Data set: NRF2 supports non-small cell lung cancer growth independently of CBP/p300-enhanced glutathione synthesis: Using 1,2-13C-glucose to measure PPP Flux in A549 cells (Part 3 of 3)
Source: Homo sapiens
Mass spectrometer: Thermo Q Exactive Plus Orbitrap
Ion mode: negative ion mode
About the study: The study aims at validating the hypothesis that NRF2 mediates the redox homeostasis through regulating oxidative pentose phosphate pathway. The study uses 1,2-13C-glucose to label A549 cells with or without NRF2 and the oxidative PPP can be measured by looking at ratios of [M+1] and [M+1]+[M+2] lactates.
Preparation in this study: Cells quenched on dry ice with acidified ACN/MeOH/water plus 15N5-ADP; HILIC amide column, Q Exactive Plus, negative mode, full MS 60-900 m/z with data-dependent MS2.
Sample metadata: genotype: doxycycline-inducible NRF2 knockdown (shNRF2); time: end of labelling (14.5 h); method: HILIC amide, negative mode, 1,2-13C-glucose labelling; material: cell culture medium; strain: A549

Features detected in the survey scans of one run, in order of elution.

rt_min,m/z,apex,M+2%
3.36,116.923,2.4e5,-
3.36,295.920,1.1e5,-
3.36,116.886,2.5e5,-
3.36,217.011,2.4e5,-
3.36,248.847,2.1e5,-
3.37,125.899,2.3e5,-
3.37,368.871,1.7e5,-
3.38,99.924,3.7e5,-
3.38,127.000,1.6e6,-
3.38,137.035,2.0e5,-
3.39,244.094,1.2e5,-
3.40,116.923,2.2e5,-
3.40,116.034,1.2e5,-
3.40,224.027,1.2e5,-
3.41,141.070,1.1e5,-
3.41,311.020,2.7e5,-
3.41,370.869,1.1e5,-
3.42,134.046,1.0e6,-
3.42,135.970,5.2e5,-
3.42,350.861,4.7e5,-
3.42,121.040,3.2e5,-
3.42,248.986,2.5e5,-
3.42,292.892,2.2e5,-
3.42,171.874,2.0e5,-
3.42,116.887,1.9e5,-
3.42,355.978,1.9e5,-
3.42,141.010,1.6e5,-
3.43,179.037,1.5e6,-
3.43,187.097,4.5e5,-
3.43,391.909,2.1e5,-
3.43,116.024,1.4e5,-
3.43,114.933,1.4e6,-
3.43,132.922,5.3e5,-
3.43,125.899,1.8e5,-
3.43,148.043,1.7e5,-
3.43,315.928,1.6e5,-
3.43,360.977,1.1e5,-
3.43,134.046,9.4e5,-
3.43,159.938,5.0e5,-
3.43,60.019,2.7e5,-
3.43,116.969,2.2e5,-
3.43,141.070,1.6e5,-
3.43,270.889,1.5e5,-
3.44,313.931,1.1e6,-
3.44,141.021,1.9e5,-
3.44,237.091,1.2e5,-
3.44,137.986,1.2e5,-
3.44,347.545,1.1e5,-
3.44,314.930,5.8e5,-
3.44,310.902,2.9e5,-
3.44,248.963,2.6e5,-
3.45,179.037,1.5e6,-
3.45,119.946,1.6e5,-
3.45,374.992,4.1e5,-
3.45,125.899,1.8e5,-
3.46,124.006,1.9e5,-
3.46,127.896,1.4e5,-
3.46,60.019,2.7e5,-
3.46,141.071,1.2e5,-
3.47,148.906,1.3e5,-
3.48,125.898,2.3e5,-
3.49,115.030,9.2e5,-
3.49,75.008,2.6e5,-
3.50,115.039,6.7e5,-
3.50,217.048,3.3e5,-
3.50,131.070,1.0e5,-
3.50,123.901,7.0e5,-
3.50,116.924,2.1e5,-
3.50,271.095,1.7e5,-
3.50,169.992,1.7e5,-
3.50,219.045,1.3e5,-
3.51,91.030,1.4e6,-
3.51,167.877,5.2e5,-
3.51,246.063,2.0e5,-
3.51,199.133,1.5e5,-
3.51,116.888,1.6e5,-
3.51,140.963,1.5e5,-
3.52,134.046,9.9e5,-
3.52,181.071,8.7e5,-
3.52,141.010,2.1e5,-
3.52,244.068,1.8e5,-
3.52,244.067,1.7e5,-
3.52,249.096,1.1e6,-
3.52,216.030,2.9e5,-
3.52,141.069,2.1e5,-
3.52,116.968,2.1e5,-
3.52,284.991,2.0e5,-
3.52,347.044,1.7e5,-
3.52,117.048,1.5e5,-
3.52,248.089,1.3e5,-
3.52,151.051,1.3e5,-
3.53,61.020,1.9e5,-
3.53,116.071,7.2e5,-
3.55,215.032,7.5e5,-
3.55,121.041,3.4e5,-
3.55,224.068,2.7e5,-
3.55,248.846,2.0e5,-
3.55,100.003,2.0e5,-
3.55,63.991,1.9e5,-
3.55,150.048,1.3e5,-
3.55,149.045,1.1e5,-
3.55,101.023,8.2e5,-
3.55,71.013,6.7e5,-
3.55,73.019,6.7e5,-
3.55,242.052,6.3e5,-
3.55,114.055,5.8e5,-
3.55,99.925,3.6e5,-
3.55,227.068,2.8e5,-
3.55,141.071,1.7e5,-
3.55,161.045,1.5e5,-
3.55,132.037,1.4e5,-
3.55,97.019,1.3e5,-
3.55,263.985,1.3e5,-
3.55,281.989,1.2e5,-
3.55,239.077,1.2e5,-
3.55,395.049,1.1e5,-
3.56,163.051,1.4e6,-
3.56,241.084,1.3e6,-
3.56,145.041,8.3e5,-
3.56,179.055,5.1e5,-
3.56,103.030,4.2e5,-
3.56,133.041,3.0e5,-
3.56,223.073,1.3e5,-
3.56,240.100,1.3e5,-
3.56,87.008,2.9e5,-
3.56,174.992,2.2e5,-
3.56,86.032,1.7e5,-
3.56,87.035,1.2e5,-
3.56,114.027,1.2e5,-
3.57,280.988,1.0e6,-
3.57,222.076,1.2e6,-
3.57,186.099,8.2e5,-
3.57,246.121,2.3e5,-
3.57,116.968,2.2e5,-
3.57,113.023,2.0e5,-
3.57,185.093,1.6e5,-
3.58,124.065,3.0e5,-
3.58,128.004,1.3e5,-
3.58,93.048,1.2e5,-
3.58,250.099,1.1e5,-
3.58,221.070,1.4e5,-
3.58,116.042,1.2e5,-
3.59,134.046,9.8e5,-
3.59,224.073,3.9e5,-
3.59,141.010,2.3e5,-
3.59,286.026,1.9e5,-
3.59,179.037,1.6e6,-
3.59,220.996,4.6e5,-
3.59,156.944,2.8e5,-
3.59,116.923,1.9e5,-
3.59,95.979,1.4e5,-
3.60,201.025,1.2e6,-
3.60,60.019,2.8e5,-
3.60,184.009,1.4e5,-
3.60,141.069,2.5e5,-
3.60,218.999,1.4e5,-
3.61,146.907,2.3e5,-
3.61,140.962,2.4e5,-
3.61,116.886,2.2e5,-
3.61,217.011,2.1e5,-
3.61,404.078,1.1e5,-
3.62,219.007,2.4e5,-
3.62,456.996,1.3e5,-
3.62,159.942,1.1e5,-
3.63,125.899,2.5e5,-
3.63,201.535,2.3e5,-
3.63,112.039,1.5e5,-
3.63,234.921,1.3e5,-
3.63,141.010,2.5e5,-
3.63,116.923,2.2e5,-
3.63,62.003,1.8e5,-
3.63,327.058,1.6e5,-
3.63,391.909,1.6e5,-
3.64,202.026,1.5e5,-
3.64,95.980,1.2e5,-
3.64,171.065,6.5e5,-
3.64,342.062,6.2e5,-
3.65,114.933,1.4e6,-
3.65,173.081,2.5e5,-
3.65,116.887,2.3e5,-
3.65,248.847,2.0e5,-
3.65,288.909,1.2e5,-
3.65,310.902,2.6e5,-
3.65,127.075,1.5e5,-
3.65,370.869,1.2e5,-
3.66,99.924,3.3e5,-
3.66,116.969,2.3e5,-
3.66,141.021,2.2e5,-
3.66,170.045,1.1e5,-
3.67,179.037,1.6e6,-
3.67,140.963,2.4e5,-
3.67,61.972,1.8e5,-
3.68,232.924,8.6e5,-
3.68,116.887,2.2e5,-
3.68,300.010,1.0e5,-
3.68,203.023,1.9e5,-
3.68,111.019,1.7e5,-
3.68,165.021,1.2e5,-
3.68,392.908,1.0e5,-
3.69,116.968,2.4e5,-
